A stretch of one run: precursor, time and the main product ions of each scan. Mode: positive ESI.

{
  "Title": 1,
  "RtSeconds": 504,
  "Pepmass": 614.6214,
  "masses": [614.619, 597.543, 579.533, 341.306, 327.287, 313.271, 264.268],
  "heights": [1000, 42, 711, 275, 37, 308, 622]
}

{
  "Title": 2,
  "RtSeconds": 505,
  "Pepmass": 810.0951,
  "masses": [792.678, 791.647, 751.532, 669.630, 669.592, 630.624, 612.603, 520.457, 421.369, 419.349, 392.289, 390.279, 264.264, 184.075],
  "heights": [1000, 203, 198, 467, 160, 489, 345, 165, 606, 865, 390, 322, 422, 170]
}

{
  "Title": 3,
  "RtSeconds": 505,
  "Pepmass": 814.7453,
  "masses": [796.693, 795.690, 652.656, 634.642, 633.638, 632.634, 616.631, 615.629, 266.276, 265.272, 264.269, 184.073],
  "heights": [1000, 34, 115, 415, 153, 73, 140, 47, 40, 108, 112, 67]
}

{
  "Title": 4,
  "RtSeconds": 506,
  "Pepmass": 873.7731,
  "masses": [856.721, 815.699, 688.627, 184.073],
  "heights": [31, 1000, 96, 152]
}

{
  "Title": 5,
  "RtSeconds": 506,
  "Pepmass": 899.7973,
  "masses": [899.789, 841.716, 839.687, 816.718, 816.659, 812.705, 794.686, 714.653, 650.649, 632.634, 264.271, 184.074, 88.114],
  "heights": [1000, 670, 60, 22, 31, 145, 311, 77, 26, 117, 33, 90, 23]
}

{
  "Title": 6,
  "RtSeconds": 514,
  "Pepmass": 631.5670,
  "masses": [631.564, 613.562, 613.522, 363.290, 361.275, 305.242, 287.241, 271.244, 269.226, 264.270, 262.256, 259.247, 243.215, 203.178],
  "heights": [1000, 113, 13, 22, 82, 18, 109, 15, 58, 19, 12, 15, 15, 38]
}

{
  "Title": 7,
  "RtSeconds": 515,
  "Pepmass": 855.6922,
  "masses": [845.677, 844.678, 807.584, 714.646, 713.645, 683.591, 184.073],
  "heights": [82, 816, 97, 1000, 84, 62, 106]
}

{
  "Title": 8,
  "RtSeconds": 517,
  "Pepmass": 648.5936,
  "masses": [631.566, 630.617, 613.571, 613.546, 612.628, 612.600, 361.274, 287.236, 280.263, 269.238, 264.269, 262.253],
  "heights": [248, 1000, 34, 45, 34, 94, 45, 62, 45, 37, 48, 313]
}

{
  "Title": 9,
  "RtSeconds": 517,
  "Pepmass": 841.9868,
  "masses": [839.695, 838.689, 837.684, 823.718, 817.711, 782.629, 679.678, 678.673, 661.665, 660.661, 184.072],
  "heights": [63, 33, 45, 54, 34, 51, 669, 106, 436, 61, 1000]
}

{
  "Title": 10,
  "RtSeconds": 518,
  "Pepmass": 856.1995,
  "masses": [845.678, 844.676, 838.708, 808.588, 807.587, 714.642, 694.666, 684.586, 683.589, 676.663, 658.648, 292.298, 184.073],
  "heights": [1000, 996, 618, 90, 121, 158, 42, 42, 61, 187, 158, 43, 254]
}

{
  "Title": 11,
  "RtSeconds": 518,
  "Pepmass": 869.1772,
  "masses": [869.179, 867.658, 866.661, 845.681, 844.676, 809.592, 808.583, 807.588, 709.611, 685.599, 684.588, 683.595, 663.623, 184.072],
  "heights": [613, 867, 1000, 686, 923, 381, 180, 97, 86, 250, 120, 144, 90, 756]
}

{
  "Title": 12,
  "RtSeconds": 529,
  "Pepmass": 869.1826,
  "masses": [869.174, 867.661, 866.659, 845.681, 844.679, 834.615, 833.606, 809.595, 807.600, 685.600, 684.594, 683.592, 663.619, 184.072],
  "heights": [691, 870, 1000, 731, 815, 74, 105, 282, 73, 215, 89, 99, 69, 527]
}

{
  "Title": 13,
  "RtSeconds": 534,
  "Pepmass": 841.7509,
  "masses": [823.720, 679.678, 661.667, 660.664, 656.576, 643.660, 265.271, 264.268, 184.073],
  "heights": [1000, 51, 344, 52, 32, 74, 59, 86, 536]
}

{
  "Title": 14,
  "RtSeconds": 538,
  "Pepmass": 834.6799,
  "masses": [834.682, 693.654, 692.656, 691.652, 690.651, 563.465, 547.476, 184.074],
  "heights": [1000, 310, 71, 101, 12, 25, 10, 39]
}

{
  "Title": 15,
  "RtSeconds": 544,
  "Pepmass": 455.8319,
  "masses": [455.832, 407.320, 339.221, 321.210, 320.202],
  "heights": [438, 120, 47, 1000, 33]
}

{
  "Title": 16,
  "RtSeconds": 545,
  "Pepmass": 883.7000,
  "masses": [883.697, 873.708, 872.709, 835.618, 711.624, 184.073],
  "heights": [274, 51, 1000, 99, 61, 91]
}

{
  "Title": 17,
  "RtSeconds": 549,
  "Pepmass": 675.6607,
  "masses": [675.663, 640.627, 360.352],
  "heights": [137, 1000, 159]
}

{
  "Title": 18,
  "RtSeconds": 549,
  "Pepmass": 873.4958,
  "masses": [870.927, 609.467, 185.075, 184.073, 125.000],
  "heights": [238, 48, 309, 1000, 70]
}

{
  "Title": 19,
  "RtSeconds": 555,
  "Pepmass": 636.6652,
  "masses": [636.664, 634.648, 619.580, 618.703, 618.660, 618.588, 521.472, 368.421, 368.388, 340.356, 339.283, 286.315, 282.273, 268.299],
  "heights": [1000, 25, 10, 10, 235, 30, 20, 15, 70, 9, 8, 30, 27, 175]
}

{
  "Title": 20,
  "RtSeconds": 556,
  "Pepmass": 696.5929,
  "masses": [696.599, 679.626, 661.614, 423.379, 397.369, 395.356, 341.305, 339.289, 313.276],
  "heights": [1000, 43, 516, 24, 240, 21, 19, 198, 16]
}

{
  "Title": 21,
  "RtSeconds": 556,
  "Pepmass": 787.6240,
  "masses": [770.638, 602.511, 520.450, 519.444, 185.077, 184.073],
  "heights": [35, 34, 37, 40, 32, 1000]
}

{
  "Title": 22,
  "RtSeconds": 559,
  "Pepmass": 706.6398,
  "masses": [706.634, 688.628, 591.536, 519.480, 491.447, 489.430, 477.395, 475.376, 461.399, 451.415, 424.386, 383.356, 257.212, 184.073],
  "heights": [1000, 70, 60, 164, 244, 271, 120, 40, 65, 585, 34, 48, 34, 343]
}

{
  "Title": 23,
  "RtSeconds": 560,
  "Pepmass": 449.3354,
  "masses": [449.339, 59.063],
  "heights": [1000, 659]
}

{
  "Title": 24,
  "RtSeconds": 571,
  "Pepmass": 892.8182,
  "masses": [875.770, 857.758, 833.603, 709.612, 687.626, 621.533, 619.526, 618.520, 603.532, 601.519, 593.508, 592.500, 577.518, 575.503],
  "heights": [271, 645, 310, 189, 48, 51, 139, 58, 1000, 210, 148, 126, 267, 873]
}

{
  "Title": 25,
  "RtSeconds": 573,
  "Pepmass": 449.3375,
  "masses": [449.339, 305.249, 59.063],
  "heights": [1000, 27, 573]
}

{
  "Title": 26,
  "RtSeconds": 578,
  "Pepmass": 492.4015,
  "masses": [462.863, 462.838, 404.390, 321.208, 102.128],
  "heights": [44, 52, 98, 91, 1000]
}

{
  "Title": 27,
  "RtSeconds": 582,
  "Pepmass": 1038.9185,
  "masses": [1020.882, 640.624, 638.609, 622.615, 620.598, 612.594, 602.586, 595.529, 594.583, 577.520, 427.305, 409.295, 339.289, 313.274],
  "heights": [1000, 142, 203, 53, 257, 212, 115, 53, 77, 426, 106, 49, 193, 185]
}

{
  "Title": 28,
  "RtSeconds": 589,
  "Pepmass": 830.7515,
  "masses": [813.695, 689.648, 599.505, 587.501, 575.503, 573.487, 571.473, 559.472, 557.453, 547.473, 545.451, 535.472, 533.456, 531.442],
  "heights": [378, 364, 114, 240, 933, 564, 114, 1000, 198, 167, 243, 170, 855, 223]
}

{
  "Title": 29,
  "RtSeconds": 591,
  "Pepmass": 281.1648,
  "masses": [281.166, 207.091, 206.086, 205.084, 151.028, 150.026, 149.023, 123.034, 121.029],
  "heights": [287, 203, 83, 42, 1000, 808, 515, 34, 39]
}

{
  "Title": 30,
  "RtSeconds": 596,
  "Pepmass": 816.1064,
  "masses": [797.680, 185.077, 184.073],
  "heights": [58, 42, 1000]
}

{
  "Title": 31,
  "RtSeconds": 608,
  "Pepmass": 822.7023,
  "masses": [578.521, 577.510, 576.507, 575.502, 551.493, 550.490, 549.480, 548.475, 547.472, 525.478, 524.475, 523.465, 522.459, 521.457],
  "heights": [114, 551, 441, 126, 1000, 990, 994, 764, 254, 213, 227, 368, 325, 119]
}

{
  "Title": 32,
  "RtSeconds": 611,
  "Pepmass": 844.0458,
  "masses": [825.737, 659.628, 659.603, 575.496, 573.508, 573.485, 547.479, 547.447, 185.076, 184.072, 125.001],
  "heights": [31, 31, 165, 58, 50, 132, 67, 38, 60, 1000, 37]
}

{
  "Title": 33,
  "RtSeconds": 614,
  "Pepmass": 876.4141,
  "masses": [859.758, 858.751, 605.537, 604.530, 603.525, 602.517, 601.511, 600.509, 579.519, 578.513, 577.509, 576.502, 575.496, 574.491],
  "heights": [290, 417, 133, 481, 552, 582, 434, 175, 301, 891, 1000, 891, 549, 232]
}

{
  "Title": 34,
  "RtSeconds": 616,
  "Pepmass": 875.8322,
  "masses": [858.758, 690.646, 604.536, 603.530, 602.519, 601.513, 600.507, 580.529, 579.524, 578.517, 577.512, 576.506, 575.501, 574.492],
  "heights": [515, 183, 446, 311, 538, 433, 170, 113, 148, 550, 516, 1000, 624, 159]
}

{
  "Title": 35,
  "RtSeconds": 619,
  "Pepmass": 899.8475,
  "masses": [882.762, 864.753, 628.540, 626.523, 625.520, 604.538, 603.536, 602.522, 601.519, 600.507, 599.503, 578.523, 576.508, 575.504],
  "heights": [1000, 183, 138, 258, 119, 526, 308, 879, 638, 903, 661, 166, 293, 178]
}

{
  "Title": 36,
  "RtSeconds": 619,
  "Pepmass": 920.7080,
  "masses": [920.721, 917.763, 903.744, 902.897, 854.727, 616.896, 615.896, 614.898, 613.893, 599.506, 575.500, 116.144, 89.116, 88.113],
  "heights": [1000, 8, 7, 8, 8, 7, 80, 74, 20, 8, 34, 17, 25, 136]
}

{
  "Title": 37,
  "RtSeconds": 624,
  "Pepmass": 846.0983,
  "masses": [828.724, 661.624, 661.597, 660.599, 660.578, 601.511, 575.525, 575.498, 573.485, 549.489, 547.486, 547.462, 185.075, 184.073],
  "heights": [106, 155, 228, 53, 46, 53, 65, 260, 174, 135, 53, 108, 116, 1000]
}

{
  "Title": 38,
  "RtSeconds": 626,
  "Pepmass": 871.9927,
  "masses": [857.744, 854.751, 687.641, 687.603, 686.627, 685.615, 600.508, 599.498, 575.497, 574.501, 573.501, 573.484, 185.079, 184.073],
  "heights": [30, 38, 51, 36, 76, 31, 48, 40, 74, 46, 35, 43, 90, 1000]
}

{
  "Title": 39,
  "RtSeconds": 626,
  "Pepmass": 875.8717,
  "masses": [872.995, 858.760, 840.751, 604.534, 603.533, 602.520, 601.516, 578.519, 577.515, 576.504, 575.500, 574.490, 265.252, 263.236],
  "heights": [91, 556, 95, 540, 364, 937, 709, 810, 633, 1000, 798, 88, 55, 97]
}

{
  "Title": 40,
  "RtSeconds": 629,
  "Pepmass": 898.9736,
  "masses": [881.757, 863.752, 627.537, 625.516, 603.533, 601.517, 599.502, 577.517, 575.500, 551.502, 313.259, 184.071],
  "heights": [460, 40, 35, 207, 140, 1000, 778, 191, 49, 322, 43, 126]
}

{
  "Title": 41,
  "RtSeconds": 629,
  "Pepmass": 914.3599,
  "masses": [897.787, 617.548, 615.533, 614.900, 613.889, 612.883, 611.878, 610.871, 609.865, 608.858, 601.515],
  "heights": [32, 97, 133, 31, 174, 420, 730, 1000, 896, 93, 105]
}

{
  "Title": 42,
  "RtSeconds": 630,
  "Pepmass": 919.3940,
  "masses": [615.893, 614.895, 613.891, 612.885],
  "heights": [82, 1000, 579, 44]
}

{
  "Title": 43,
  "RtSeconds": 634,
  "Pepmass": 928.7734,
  "masses": [911.799, 655.556, 654.554, 631.563, 629.547, 628.537, 627.532, 605.542, 604.538, 603.533, 601.518, 579.526, 578.522, 184.072],
  "heights": [534, 135, 90, 301, 1000, 274, 143, 389, 375, 388, 355, 126, 145, 115]
}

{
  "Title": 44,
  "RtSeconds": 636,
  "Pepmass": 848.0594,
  "masses": [760.583, 662.606, 602.524, 577.521, 576.504, 575.503, 574.499, 574.477, 573.478, 550.492, 549.491, 548.475, 547.470, 184.072],
  "heights": [357, 408, 205, 356, 1000, 995, 194, 228, 274, 667, 572, 251, 222, 355]
}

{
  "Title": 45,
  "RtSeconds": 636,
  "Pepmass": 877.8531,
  "masses": [875.008, 860.778, 606.548, 605.553, 604.536, 603.532, 580.530, 580.100, 579.536, 578.520, 577.516, 576.506, 575.503, 265.252],
  "heights": [63, 227, 154, 68, 820, 592, 76, 50, 100, 1000, 834, 197, 108, 69]
}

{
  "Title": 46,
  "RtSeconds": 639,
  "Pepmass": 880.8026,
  "masses": [880.815, 863.790, 607.542, 606.544, 605.538, 604.541, 582.543, 581.531, 580.527, 579.525, 578.517, 577.516],
  "heights": [1000, 9, 124, 151, 114, 35, 12, 161, 263, 213, 117, 36]
}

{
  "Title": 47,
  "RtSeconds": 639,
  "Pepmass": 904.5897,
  "masses": [887.798, 886.795, 631.558, 630.555, 607.555, 606.553, 605.540, 604.536, 603.531, 602.523, 601.518, 577.513, 576.507, 265.252],
  "heights": [189, 40, 50, 47, 179, 242, 627, 1000, 677, 259, 92, 37, 36, 40]
}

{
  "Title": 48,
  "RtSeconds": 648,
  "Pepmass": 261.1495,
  "masses": [159.999, 159.031, 98.976],
  "heights": [325, 97, 1000]
}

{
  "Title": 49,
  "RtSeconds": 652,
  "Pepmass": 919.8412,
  "masses": [919.850, 909.797, 902.826, 632.569, 631.567, 620.570, 619.566, 618.549, 606.555, 605.556, 604.539, 603.533, 592.537, 591.536],
  "heights": [1000, 10, 10, 31, 16, 250, 120, 22, 15, 10, 127, 71, 31, 26]
}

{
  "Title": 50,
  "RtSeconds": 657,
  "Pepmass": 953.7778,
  "masses": [953.791, 895.703, 871.772],
  "heights": [1000, 36, 430]
}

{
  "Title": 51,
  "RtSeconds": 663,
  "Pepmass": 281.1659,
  "masses": [281.164, 207.091, 206.090, 205.086, 151.028, 150.027, 149.023, 123.034, 122.032, 121.028],
  "heights": [235, 176, 78, 45, 1000, 831, 632, 31, 32, 41]
}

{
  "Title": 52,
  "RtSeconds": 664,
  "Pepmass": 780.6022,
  "masses": [745.637, 745.598, 721.469, 639.560, 507.514, 475.325, 420.323, 417.339, 392.291, 391.063, 389.305, 361.282],
  "heights": [118, 72, 44, 57, 78, 38, 46, 39, 352, 36, 1000, 36]
}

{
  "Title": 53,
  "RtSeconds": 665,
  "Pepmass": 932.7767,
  "masses": [929.882, 915.841, 661.611, 659.598, 635.596, 633.580, 631.565, 605.550, 603.534, 577.516, 575.504],
  "heights": [37, 82, 60, 135, 139, 1000, 527, 445, 634, 64, 101]
}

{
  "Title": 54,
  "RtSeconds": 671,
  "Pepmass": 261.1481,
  "masses": [242.973, 201.059, 200.965, 159.994, 159.033, 141.006, 100.975, 99.977, 98.974, 88.114],
  "heights": [645, 704, 587, 105, 417, 98, 83, 662, 1000, 233]
}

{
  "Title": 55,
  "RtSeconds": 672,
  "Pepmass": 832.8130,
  "masses": [832.814, 830.014, 815.867, 773.505, 691.673, 691.640, 690.631, 647.581, 589.569, 561.561, 559.540, 535.541, 533.527, 184.074],
  "heights": [1000, 21, 20, 19, 37, 23, 20, 26, 23, 72, 422, 541, 60, 24]
}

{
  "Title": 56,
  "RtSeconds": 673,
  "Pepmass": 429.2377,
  "masses": [429.240, 383.337, 369.183, 324.964, 301.142, 238.149, 165.087, 142.086, 103.128, 102.127, 89.121, 88.115, 59.064],
  "heights": [1000, 363, 44, 46, 30, 18, 29, 14, 12, 34, 16, 56, 17]
}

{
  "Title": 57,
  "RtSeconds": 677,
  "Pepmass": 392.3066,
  "masses": [280.164, 279.160, 168.037, 167.033, 150.027, 149.023, 71.088],
  "heights": [73, 41, 64, 142, 481, 1000, 32]
}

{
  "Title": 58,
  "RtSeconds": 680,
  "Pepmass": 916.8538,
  "masses": [899.829, 858.699, 857.598, 834.662, 829.567, 645.622, 643.601, 619.602, 617.578, 603.533, 601.520, 593.591, 577.522, 59.063],
  "heights": [229, 384, 68, 95, 92, 131, 125, 998, 1000, 319, 247, 70, 81, 95]
}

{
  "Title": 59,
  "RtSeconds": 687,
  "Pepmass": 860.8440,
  "masses": [860.845, 843.787, 675.629, 661.602, 589.620, 589.587, 587.572, 575.497, 563.579, 561.560, 559.557, 559.538, 533.531, 184.074],
  "heights": [1000, 15, 185, 17, 25, 96, 125, 24, 256, 354, 17, 20, 17, 31]
}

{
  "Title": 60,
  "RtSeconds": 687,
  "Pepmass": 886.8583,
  "masses": [886.849, 869.841, 869.741, 630.608, 615.608, 613.569, 601.526, 589.591, 589.538, 589.506, 587.576, 587.506, 561.548, 184.073],
  "heights": [1000, 61, 22, 23, 23, 21, 30, 430, 27, 29, 363, 36, 28, 221]
}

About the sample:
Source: Mus musculus
Material: sciatic nerve
Treatment: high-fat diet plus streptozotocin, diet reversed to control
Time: 24 weeks of age
Strain: C57BL/6
Project: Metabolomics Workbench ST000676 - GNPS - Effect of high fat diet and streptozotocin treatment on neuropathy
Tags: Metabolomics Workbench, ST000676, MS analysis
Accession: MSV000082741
